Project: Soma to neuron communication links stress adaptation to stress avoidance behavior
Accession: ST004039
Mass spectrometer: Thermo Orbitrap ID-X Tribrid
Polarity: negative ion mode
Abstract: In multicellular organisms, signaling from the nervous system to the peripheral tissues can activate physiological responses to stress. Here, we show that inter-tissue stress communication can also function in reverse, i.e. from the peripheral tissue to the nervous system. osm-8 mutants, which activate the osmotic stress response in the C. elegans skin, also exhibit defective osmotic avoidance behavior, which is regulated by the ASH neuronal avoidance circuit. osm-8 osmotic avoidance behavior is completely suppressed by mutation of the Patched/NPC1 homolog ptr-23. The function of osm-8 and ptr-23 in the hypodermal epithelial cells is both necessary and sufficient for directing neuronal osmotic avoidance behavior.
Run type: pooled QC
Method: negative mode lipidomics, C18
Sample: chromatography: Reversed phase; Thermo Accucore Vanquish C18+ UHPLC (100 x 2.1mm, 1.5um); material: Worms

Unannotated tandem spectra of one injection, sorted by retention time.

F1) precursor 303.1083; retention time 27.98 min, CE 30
59.0138;100, 67.1104;18, 87.0088;49

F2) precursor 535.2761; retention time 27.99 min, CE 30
61.9883;100, 66.5857;57, 69.2464;60, 100.9340;87, 313.5941;54, 446.4061;54

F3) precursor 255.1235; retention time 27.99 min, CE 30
255.1234;1, 255.1967;11, 255.2325;100, 255.2599;1

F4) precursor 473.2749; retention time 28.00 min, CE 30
51.9540;48, 59.0140;100, 61.9883;71, 99.0445;45

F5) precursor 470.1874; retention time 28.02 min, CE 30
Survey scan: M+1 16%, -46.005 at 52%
61.9882;100, 73.0469;17, 151.0384;23, 156.0290;20, 251.2069;19, 277.8688;18, 340.0047;21

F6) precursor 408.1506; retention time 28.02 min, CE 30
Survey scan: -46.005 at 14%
54.2663;21, 57.3144;22, 61.9883;100, 74.3424;20, 121.4692;24, 198.3810;21, 236.9503;22, 306.5241;25, 326.5587;28

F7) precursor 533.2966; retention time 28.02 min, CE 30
61.9881;91, 87.8615;87, 100.9337;100, 124.9396;72, 129.0557;84, 297.1013;72, 364.0392;79

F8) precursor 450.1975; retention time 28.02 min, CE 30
61.9883;100, 253.1542;23, 262.9557;23, 292.0742;23

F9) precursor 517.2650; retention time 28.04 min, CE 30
59.0137;100, 61.9885;72, 97.9893;64, 158.9758;84

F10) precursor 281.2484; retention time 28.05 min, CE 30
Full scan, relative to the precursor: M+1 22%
87.0087;1, 281.2484;100

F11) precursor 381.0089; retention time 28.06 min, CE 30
61.9881;35, 165.8060;22, 217.0030;100, 269.9028;25, 300.2449;22

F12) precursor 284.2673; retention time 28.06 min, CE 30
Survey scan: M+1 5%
54.7874;7, 73.1963;9, 98.2471;7, 121.4959;9, 226.9014;8, 229.8924;8, 284.2674;100

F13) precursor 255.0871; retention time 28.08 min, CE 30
173.0457;100

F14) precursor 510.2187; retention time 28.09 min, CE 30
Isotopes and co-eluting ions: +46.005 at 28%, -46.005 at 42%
54.9749;20, 61.9883;100, 99.0538;21, 121.0928;19, 124.0114;21, 363.7730;20

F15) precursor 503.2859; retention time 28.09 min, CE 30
59.0138;100, 80.9910;60, 87.0090;60, 131.0514;49, 158.9744;89, 215.9333;54, 240.0113;51

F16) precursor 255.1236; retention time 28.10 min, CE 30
173.0471;78, 255.1230;100

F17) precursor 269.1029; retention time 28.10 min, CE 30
190.0151;100

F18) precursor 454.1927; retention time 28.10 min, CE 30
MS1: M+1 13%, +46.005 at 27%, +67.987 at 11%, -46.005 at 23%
57.4827;20, 61.9882;100, 67.6122;20, 90.6527;24, 107.9501;23, 126.4964;18, 211.5320;22, 276.5495;25

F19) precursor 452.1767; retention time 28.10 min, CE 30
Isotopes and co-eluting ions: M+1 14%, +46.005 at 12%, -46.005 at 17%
61.9883;100, 107.9589;26, 192.8097;23, 409.1963;25

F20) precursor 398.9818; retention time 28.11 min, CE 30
59.0138;100, 202.2498;53, 234.9746;90, 383.8946;47

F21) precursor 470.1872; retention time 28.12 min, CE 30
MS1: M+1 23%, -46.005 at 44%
61.9883;100, 64.4165;18, 73.5746;19, 74.7170;18, 198.4822;17, 202.4764;20, 427.3242;22

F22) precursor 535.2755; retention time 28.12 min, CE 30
59.0139;100, 61.9883;93, 100.9010;59, 100.9333;66, 126.8302;52

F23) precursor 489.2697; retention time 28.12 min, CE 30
59.0136;100, 61.9883;68, 87.0092;49, 157.8455;49, 297.1617;48

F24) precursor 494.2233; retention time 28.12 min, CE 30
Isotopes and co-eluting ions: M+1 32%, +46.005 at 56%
61.9883;100, 223.2108;24, 247.2630;22, 416.2442;23

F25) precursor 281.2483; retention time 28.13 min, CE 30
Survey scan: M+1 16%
281.1409;1, 281.1829;1, 281.2485;100, 281.3116;1, 281.3303;1

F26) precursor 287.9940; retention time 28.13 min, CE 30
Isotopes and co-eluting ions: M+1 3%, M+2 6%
59.0138;100, 73.0299;9, 206.8199;10, 227.9750;15

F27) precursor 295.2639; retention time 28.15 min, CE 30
72.0542;14, 197.1960;12, 295.2646;100

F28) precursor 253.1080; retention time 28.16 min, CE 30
67.9564;29, 78.9390;23, 95.0702;24, 151.0771;26, 209.1552;100

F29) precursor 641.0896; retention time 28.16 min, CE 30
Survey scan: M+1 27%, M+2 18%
72.9277;58, 94.9972;94, 100.9338;83, 158.9755;100, 173.0251;93, 237.7326;51

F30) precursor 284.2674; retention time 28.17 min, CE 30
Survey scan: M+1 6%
50.3683;9, 61.7129;10, 107.4090;10, 149.9282;13, 284.2672;100

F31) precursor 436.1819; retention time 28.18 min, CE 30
56.8907;22, 61.9884;100, 75.0316;26, 142.9944;21, 264.0940;29, 426.7470;27

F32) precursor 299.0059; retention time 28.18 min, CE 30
56.8971;10, 59.0139;25, 113.0609;10, 217.0030;100

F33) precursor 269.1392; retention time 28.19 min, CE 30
63.8956;100

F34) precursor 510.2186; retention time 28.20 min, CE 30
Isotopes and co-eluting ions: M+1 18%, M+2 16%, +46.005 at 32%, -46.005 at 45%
59.0240;17, 61.9882;100, 127.9553;17, 137.9665;19, 216.2625;20

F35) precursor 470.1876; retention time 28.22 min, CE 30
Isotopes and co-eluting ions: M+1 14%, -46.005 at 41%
57.8226;22, 61.9883;100, 187.2415;22, 202.7673;20

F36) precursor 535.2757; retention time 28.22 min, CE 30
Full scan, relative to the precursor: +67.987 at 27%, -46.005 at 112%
59.0139;100, 61.9883;97, 192.9530;59, 221.2673;55, 291.6949;60, 317.8762;58, 374.3254;56, 514.5858;57, 522.0497;58

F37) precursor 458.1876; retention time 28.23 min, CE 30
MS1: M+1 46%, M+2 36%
61.9883;100, 68.9581;45, 104.9602;41, 120.0393;44

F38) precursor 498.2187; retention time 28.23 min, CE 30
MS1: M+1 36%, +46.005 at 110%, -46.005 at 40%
61.9884;100, 122.0287;22, 238.9044;27, 321.1212;23, 394.8315;24

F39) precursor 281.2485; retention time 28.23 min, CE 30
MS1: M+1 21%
281.1403;1, 281.1832;1, 281.2486;100, 281.3118;1, 281.3303;1

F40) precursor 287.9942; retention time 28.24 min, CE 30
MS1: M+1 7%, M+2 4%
52.7140;10, 56.4402;10, 59.0138;100, 78.4127;12, 113.3229;11, 203.2765;10

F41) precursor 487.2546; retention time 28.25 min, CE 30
59.0139;100, 60.0565;76, 100.9337;68, 204.1593;60, 318.6747;70, 390.0725;78

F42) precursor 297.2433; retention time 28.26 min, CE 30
59.0139;10, 297.2446;100

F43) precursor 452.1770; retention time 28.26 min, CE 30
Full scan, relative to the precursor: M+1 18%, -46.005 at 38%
59.0516;23, 61.9884;100, 104.2254;23, 269.1743;28, 409.5643;22

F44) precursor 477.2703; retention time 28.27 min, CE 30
57.0345;31, 59.0139;100, 61.9885;43, 309.0297;26

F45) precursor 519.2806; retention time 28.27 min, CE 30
58.0472;47, 59.0139;100, 176.1415;54, 315.8433;57

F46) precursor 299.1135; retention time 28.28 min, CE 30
59.0138;24, 87.0087;20, 128.9183;10, 217.0026;100, 299.1129;13

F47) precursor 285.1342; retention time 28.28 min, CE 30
59.0138;100

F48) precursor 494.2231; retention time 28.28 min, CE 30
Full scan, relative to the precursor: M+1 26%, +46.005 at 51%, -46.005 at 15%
52.9271;22, 61.9882;100, 290.0374;19, 440.6839;21

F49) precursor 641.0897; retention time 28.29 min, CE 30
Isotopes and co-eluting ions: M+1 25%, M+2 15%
94.9970;100, 100.9337;100, 158.9759;67, 173.0263;88, 183.0504;53, 461.6655;49

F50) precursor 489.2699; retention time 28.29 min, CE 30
55.0648;53, 59.0137;100, 61.9883;98, 87.0090;49, 100.9344;60

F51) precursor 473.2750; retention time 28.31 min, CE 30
59.0139;100, 61.9884;37, 143.0700;37, 154.1097;37, 179.9182;34, 331.9094;41
